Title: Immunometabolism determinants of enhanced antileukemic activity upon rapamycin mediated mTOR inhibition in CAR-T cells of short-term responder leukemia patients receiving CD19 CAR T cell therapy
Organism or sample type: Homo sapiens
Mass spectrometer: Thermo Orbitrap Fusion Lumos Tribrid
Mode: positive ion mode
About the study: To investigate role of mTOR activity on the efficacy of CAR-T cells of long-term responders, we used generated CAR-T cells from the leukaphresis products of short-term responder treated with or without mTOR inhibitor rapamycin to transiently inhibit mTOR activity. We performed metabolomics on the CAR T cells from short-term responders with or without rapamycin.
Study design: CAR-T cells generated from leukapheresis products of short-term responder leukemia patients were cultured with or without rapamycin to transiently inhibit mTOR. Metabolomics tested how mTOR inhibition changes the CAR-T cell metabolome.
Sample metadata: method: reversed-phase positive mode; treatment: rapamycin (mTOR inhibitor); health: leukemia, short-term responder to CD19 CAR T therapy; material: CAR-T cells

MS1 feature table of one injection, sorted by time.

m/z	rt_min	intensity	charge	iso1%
1074.7485	1.07	1.4e6	-	-
190.9120	1.07	1.3e6	-	-
590.8502	1.07	1.3e6	-	-
1066.7606	1.07	1.2e6	-	-
637.4303	1.07	8.4e5	-	-
863.3008	1.07	6.6e5	2	156
761.3200	1.07	6.4e5	2	147
934.8846	1.08	1.9e6	-	-
866.8975	1.08	1.7e6	-	-
950.8584	1.08	1.2e6	-	-
395.0809	1.08	1.1e6	-	-
1036.8656	1.08	1.1e6	-	-
568.9411	1.09	1.9e6	-	-
278.0653	1.09	1.7e6	-	-
255.9781	1.10	1.8e6	-	-
315.0180	1.10	1.1e6	-	-
177.0247	1.11	1.5e6	-	-
498.0539	1.11	1.3e6	-	-
207.9722	1.11	8.4e5	-	-
185.9902	1.11	8.0e5	-	-
176.1224	1.11	5.9e5	-	-
668.1651	1.12	1.9e6	-	-
690.1465	1.12	1.8e6	-	-
164.0082	1.12	1.6e6	-	-
407.1571	1.12	1.3e6	-	-
293.0254	1.12	1.1e6	-	-
402.1069	1.12	1.1e6	-	-
537.1417	1.12	1.0e6	-	-
531.1240	1.12	9.0e5	-	-
515.1585	1.12	6.0e5	-	-
292.0177	1.12	5.7e5	-	-
128.0182	1.12	5.2e5	-	-
624.2010	1.13	1.8e6	-	-
364.1206	1.13	1.8e6	-	-
646.1827	1.13	1.5e6	-	-
241.0310	1.13	1.4e6	-	-
371.1592	1.13	1.1e6	-	-
454.1617	1.13	9.5e5	-	-
466.1355	1.13	9.4e5	-	-
151.0477	1.13	8.6e5	-	-
